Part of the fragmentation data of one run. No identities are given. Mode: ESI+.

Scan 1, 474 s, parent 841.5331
moz=175.1167; intensity=6 / moz=357.2555; intensity=7 / moz=367.1099; intensity=7 / moz=383.2791; intensity=8 / moz=401.2890; intensity=6 / moz=427.3024; intensity=7 / moz=445.3169; intensity=9 / moz=489.3485; intensity=9 / moz=545.3251; intensity=5 / moz=820.5588; intensity=8 / moz=837.5760; intensity=5 / moz=839.5255; intensity=11 / moz=839.5763; intensity=9 / moz=841.5422; intensity=100

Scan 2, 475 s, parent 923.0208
moz=245.9361; intensity=6 / moz=247.9325; intensity=16 / moz=319.9332; intensity=6 / moz=321.9292; intensity=13 / moz=433.9413; intensity=9 / moz=453.9509; intensity=10 / moz=545.9539; intensity=6 / moz=563.9656; intensity=7 / moz=565.9609; intensity=22 / moz=677.9752; intensity=45 / moz=678.9810; intensity=7 / moz=789.9901; intensity=54 / moz=790.9927; intensity=9 / moz=923.0121; intensity=100

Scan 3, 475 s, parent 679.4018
moz=148.9806; intensity=7 / moz=175.1331; intensity=9 / moz=277.2307; intensity=6 / moz=293.7668; intensity=7 / moz=335.1830; intensity=9 / moz=337.1005; intensity=50 / moz=365.1366; intensity=100 / moz=366.1576; intensity=6 / moz=457.2828; intensity=8 / moz=624.3356; intensity=7 / moz=661.4609; intensity=7 / moz=677.4102; intensity=13 / moz=677.4734; intensity=12 / moz=679.3997; intensity=77

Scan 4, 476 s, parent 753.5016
moz=135.1225; intensity=34 / moz=153.0604; intensity=34 / moz=201.1635; intensity=34 / moz=243.1192; intensity=38 / moz=291.1973; intensity=41 / moz=323.0961; intensity=54 / moz=337.1052; intensity=40 / moz=357.2762; intensity=100 / moz=367.1123; intensity=35 / moz=375.1160; intensity=40 / moz=401.2942; intensity=62 / moz=425.7951; intensity=34 / moz=563.3999; intensity=34 / moz=750.4813; intensity=37

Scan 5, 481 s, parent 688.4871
moz=117.0930; intensity=100 / moz=157.1223; intensity=28 / moz=175.1331; intensity=57 / moz=186.1219; intensity=42 / moz=215.1495; intensity=34 / moz=233.1756; intensity=27 / moz=244.1668; intensity=57 / moz=273.1868; intensity=77 / moz=291.2173; intensity=30 / moz=447.2969; intensity=55 / moz=505.3271; intensity=35 / moz=621.4125; intensity=28 / moz=686.5098; intensity=33 / moz=688.4935; intensity=51

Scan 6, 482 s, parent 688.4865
moz=81.0313; intensity=17 / moz=87.0435; intensity=17 / moz=115.0747; intensity=20 / moz=117.0903; intensity=100 / moz=157.1033; intensity=36 / moz=175.1324; intensity=56 / moz=186.1242; intensity=56 / moz=206.1365; intensity=17 / moz=215.1457; intensity=30 / moz=233.1732; intensity=46 / moz=244.1660; intensity=30 / moz=302.2051; intensity=18 / moz=685.4675; intensity=28 / moz=688.4932; intensity=22

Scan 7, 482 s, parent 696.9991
moz=115.0733; intensity=34 / moz=117.0908; intensity=31 / moz=175.1312; intensity=55 / moz=215.1515; intensity=28 / moz=244.1685; intensity=43 / moz=311.2947; intensity=49 / moz=505.3349; intensity=27 / moz=563.3781; intensity=21 / moz=621.4092; intensity=28 / moz=679.4457; intensity=22 / moz=687.0138; intensity=23 / moz=695.0001; intensity=24 / moz=695.4844; intensity=36 / moz=696.9995; intensity=100

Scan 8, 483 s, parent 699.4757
moz=117.0914; intensity=7 / moz=175.1373; intensity=3 / moz=186.1258; intensity=8 / moz=273.1823; intensity=3 / moz=302.2164; intensity=3 / moz=311.2888; intensity=4 / moz=331.2267; intensity=8 / moz=360.7497; intensity=3 / moz=389.2535; intensity=3 / moz=688.4879; intensity=4 / moz=688.9930; intensity=4 / moz=697.0003; intensity=10 / moz=697.5099; intensity=11 / moz=699.4814; intensity=100

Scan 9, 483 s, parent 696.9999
moz=99.0846; intensity=27 / moz=117.0913; intensity=47 / moz=186.1266; intensity=25 / moz=215.1463; intensity=42 / moz=233.1737; intensity=22 / moz=311.2914; intensity=22 / moz=331.2303; intensity=27 / moz=506.3317; intensity=23 / moz=679.4615; intensity=25 / moz=688.9987; intensity=35 / moz=693.4567; intensity=23 / moz=695.4082; intensity=24 / moz=695.4980; intensity=41 / moz=697.0085; intensity=100

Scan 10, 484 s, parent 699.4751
moz=157.1039; intensity=4 / moz=157.1139; intensity=4 / moz=186.1235; intensity=4 / moz=244.1673; intensity=8 / moz=294.1531; intensity=3 / moz=335.2855; intensity=3 / moz=447.2914; intensity=4 / moz=505.3367; intensity=4 / moz=654.5103; intensity=3 / moz=688.9987; intensity=3 / moz=696.4117; intensity=4 / moz=697.0073; intensity=7 / moz=697.4976; intensity=8 / moz=699.4805; intensity=100

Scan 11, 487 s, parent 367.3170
moz=365.1347; intensity=100 / moz=365.2501; intensity=2 / moz=367.3174; intensity=47

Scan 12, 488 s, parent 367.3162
moz=97.0960; intensity=2 / moz=139.1462; intensity=2 / moz=195.2459; intensity=2 / moz=243.0979; intensity=4 / moz=313.1898; intensity=4 / moz=365.0514; intensity=2 / moz=365.1349; intensity=100 / moz=367.3188; intensity=38

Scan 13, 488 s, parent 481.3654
moz=135.1176; intensity=2 / moz=195.1069; intensity=2 / moz=273.1926; intensity=2 / moz=308.2416; intensity=2 / moz=311.3043; intensity=4 / moz=312.2975; intensity=4 / moz=443.4044; intensity=2 / moz=461.3494; intensity=3 / moz=462.3651; intensity=3 / moz=462.4066; intensity=4 / moz=465.3627; intensity=2 / moz=479.3489; intensity=3 / moz=479.3831; intensity=3 / moz=481.3653; intensity=100

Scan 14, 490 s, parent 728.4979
moz=117.0907; intensity=17 / moz=175.1297; intensity=7 / moz=189.1646; intensity=6 / moz=201.1625; intensity=5 / moz=244.1716; intensity=5 / moz=247.1694; intensity=5 / moz=357.2792; intensity=52 / moz=358.2776; intensity=10 / moz=414.3018; intensity=11 / moz=430.2916; intensity=10 / moz=725.5454; intensity=6 / moz=726.0195; intensity=19 / moz=726.5206; intensity=11 / moz=728.5002; intensity=100

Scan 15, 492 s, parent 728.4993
moz=117.0924; intensity=7 / moz=175.1355; intensity=9 / moz=215.1430; intensity=4 / moz=244.1657; intensity=4 / moz=357.2811; intensity=4 / moz=505.3432; intensity=3 / moz=552.5003; intensity=4 / moz=570.5040; intensity=7 / moz=717.4997; intensity=4 / moz=724.9586; intensity=4 / moz=725.4797; intensity=3 / moz=726.0276; intensity=15 / moz=726.5284; intensity=8 / moz=728.5005; intensity=100

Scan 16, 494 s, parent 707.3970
moz=115.0714; intensity=9 / moz=117.0905; intensity=51 / moz=137.1052; intensity=9 / moz=175.1335; intensity=44 / moz=204.1521; intensity=13 / moz=233.1694; intensity=31 / moz=291.2181; intensity=9 / moz=339.2721; intensity=9 / moz=365.1331; intensity=33 / moz=651.3485; intensity=12 / moz=704.5410; intensity=11 / moz=705.4449; intensity=15 / moz=705.5533; intensity=11 / moz=707.3992; intensity=100

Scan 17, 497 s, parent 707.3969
moz=115.0703; intensity=3 / moz=117.0893; intensity=4 / moz=175.1315; intensity=4 / moz=233.1709; intensity=2 / moz=291.2140; intensity=2 / moz=365.1385; intensity=6 / moz=366.1453; intensity=2 / moz=533.2679; intensity=2 / moz=577.2646; intensity=3 / moz=631.3605; intensity=2 / moz=651.3281; intensity=5 / moz=705.4609; intensity=2 / moz=705.4990; intensity=2 / moz=707.3984; intensity=100

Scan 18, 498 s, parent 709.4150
moz=108.0847; intensity=2 / moz=117.0906; intensity=6 / moz=227.1367; intensity=2 / moz=337.1047; intensity=10 / moz=338.1070; intensity=3 / moz=365.1365; intensity=5 / moz=523.2144; intensity=3 / moz=577.2636; intensity=2 / moz=651.3464; intensity=2 / moz=653.3450; intensity=8 / moz=706.5118; intensity=3 / moz=707.3984; intensity=40 / moz=707.4701; intensity=5 / moz=709.4107; intensity=100

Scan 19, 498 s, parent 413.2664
moz=109.1014; intensity=4 / moz=121.1030; intensity=4 / moz=124.0817; intensity=4 / moz=139.1132; intensity=4 / moz=147.1049; intensity=7 / moz=171.0093; intensity=4 / moz=173.1262; intensity=5 / moz=177.1286; intensity=4 / moz=189.0159; intensity=7 / moz=301.1393; intensity=8 / moz=397.2013; intensity=4 / moz=397.3449; intensity=5 / moz=411.3679; intensity=4 / moz=413.2683; intensity=100

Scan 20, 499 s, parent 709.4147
moz=117.0897; intensity=1 / moz=337.1051; intensity=3 / moz=365.1349; intensity=4 / moz=465.1331; intensity=1 / moz=577.2599; intensity=2 / moz=579.2806; intensity=2 / moz=651.3326; intensity=3 / moz=653.3445; intensity=4 / moz=654.3580; intensity=2 / moz=707.2415; intensity=1 / moz=707.3995; intensity=34 / moz=707.4843; intensity=2 / moz=707.5121; intensity=2 / moz=709.4148; intensity=100

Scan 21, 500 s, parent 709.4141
moz=175.1339; intensity=1 / moz=337.1144; intensity=1 / moz=365.1335; intensity=4 / moz=414.3026; intensity=1 / moz=505.2670; intensity=1 / moz=579.2873; intensity=3 / moz=580.2811; intensity=2 / moz=651.3385; intensity=3 / moz=652.3533; intensity=1 / moz=653.3500; intensity=3 / moz=654.3511; intensity=2 / moz=707.3958; intensity=30 / moz=707.5197; intensity=3 / moz=709.4123; intensity=100

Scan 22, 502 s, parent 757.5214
moz=87.0433; intensity=1 / moz=117.0923; intensity=4 / moz=175.1349; intensity=4 / moz=215.1452; intensity=2 / moz=233.1719; intensity=3 / moz=244.1639; intensity=2 / moz=273.1843; intensity=4 / moz=365.1385; intensity=2 / moz=389.2542; intensity=2 / moz=621.4224; intensity=3 / moz=754.5527; intensity=4 / moz=755.0439; intensity=16 / moz=755.5429; intensity=12 / moz=757.5181; intensity=100

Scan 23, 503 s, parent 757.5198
moz=117.0905; intensity=5 / moz=175.1343; intensity=2 / moz=302.2046; intensity=2 / moz=331.2128; intensity=2 / moz=365.1373; intensity=2 / moz=389.2535; intensity=3 / moz=447.2923; intensity=2 / moz=505.3387; intensity=2 / moz=563.3734; intensity=3 / moz=746.5276; intensity=3 / moz=754.5385; intensity=2 / moz=755.0452; intensity=17 / moz=755.5446; intensity=18 / moz=757.5209; intensity=100

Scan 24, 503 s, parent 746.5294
moz=81.0304; intensity=28 / moz=117.0914; intensity=100 / moz=175.1343; intensity=75 / moz=186.1245; intensity=62 / moz=215.1453; intensity=40 / moz=233.1750; intensity=43 / moz=244.1657; intensity=28 / moz=273.1860; intensity=25 / moz=302.2083; intensity=26 / moz=331.2241; intensity=24 / moz=389.2555; intensity=25 / moz=505.3342; intensity=26 / moz=563.3782; intensity=28 / moz=744.8470; intensity=30

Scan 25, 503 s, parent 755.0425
moz=99.0814; intensity=21 / moz=117.0901; intensity=30 / moz=175.1316; intensity=32 / moz=186.1251; intensity=20 / moz=244.1662; intensity=23 / moz=273.1900; intensity=34 / moz=447.2928; intensity=28 / moz=505.3372; intensity=21 / moz=563.3796; intensity=21 / moz=621.4144; intensity=22 / moz=746.5366; intensity=20 / moz=747.0254; intensity=20 / moz=752.5492; intensity=26 / moz=755.0424; intensity=100

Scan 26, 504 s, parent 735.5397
moz=99.0797; intensity=34 / moz=108.0852; intensity=35 / moz=117.0910; intensity=74 / moz=157.1199; intensity=27 / moz=175.1319; intensity=100 / moz=204.1565; intensity=61 / moz=233.1771; intensity=75 / moz=291.2160; intensity=24 / moz=414.3042; intensity=44 / moz=415.3054; intensity=28 / moz=570.4731; intensity=84 / moz=571.4711; intensity=27 / moz=733.5256; intensity=25 / moz=733.5663; intensity=26

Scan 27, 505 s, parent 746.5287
moz=87.0433; intensity=28 / moz=99.0822; intensity=32 / moz=115.0763; intensity=32 / moz=117.0903; intensity=76 / moz=175.1309; intensity=100 / moz=186.1246; intensity=76 / moz=215.1424; intensity=57 / moz=233.1751; intensity=50 / moz=244.1685; intensity=54 / moz=273.1847; intensity=36 / moz=389.2498; intensity=27 / moz=447.2945; intensity=30 / moz=621.4151; intensity=40 / moz=744.8440; intensity=80

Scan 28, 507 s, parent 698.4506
moz=87.0438; intensity=23 / moz=203.1299; intensity=7 / moz=258.1637; intensity=10 / moz=345.7464; intensity=3 / moz=399.2360; intensity=2 / moz=417.2249; intensity=2 / moz=474.2769; intensity=3 / moz=675.4434; intensity=3 / moz=695.5312; intensity=6 / moz=695.9711; intensity=37 / moz=696.4156; intensity=3 / moz=696.4793; intensity=24 / moz=696.5576; intensity=4 / moz=698.4525; intensity=100

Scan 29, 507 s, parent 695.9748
moz=87.0438; intensity=100 / moz=88.0492; intensity=13 / moz=143.0901; intensity=8 / moz=145.0886; intensity=8 / moz=200.1112; intensity=11 / moz=203.1297; intensity=12 / moz=217.1803; intensity=8 / moz=240.2071; intensity=8 / moz=515.3170; intensity=10 / moz=692.5078; intensity=12 / moz=693.4554; intensity=13 / moz=693.5090; intensity=55 / moz=693.9996; intensity=17 / moz=695.9731; intensity=95

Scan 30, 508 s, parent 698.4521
moz=87.0444; intensity=14 / moz=200.1196; intensity=3 / moz=229.1395; intensity=2 / moz=311.2973; intensity=4 / moz=337.1037; intensity=3 / moz=540.4713; intensity=3 / moz=649.4187; intensity=3 / moz=675.9650; intensity=3 / moz=694.5417; intensity=3 / moz=695.4703; intensity=4 / moz=695.5272; intensity=10 / moz=695.9756; intensity=23 / moz=696.4770; intensity=12 / moz=698.4541; intensity=100

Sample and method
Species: Homo sapiens
MS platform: maXis
Study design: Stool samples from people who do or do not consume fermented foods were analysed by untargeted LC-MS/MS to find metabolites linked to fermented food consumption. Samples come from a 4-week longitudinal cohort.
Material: feces
Study: Danone fermentation study
Tags: fecal, fermentation, fermented foods
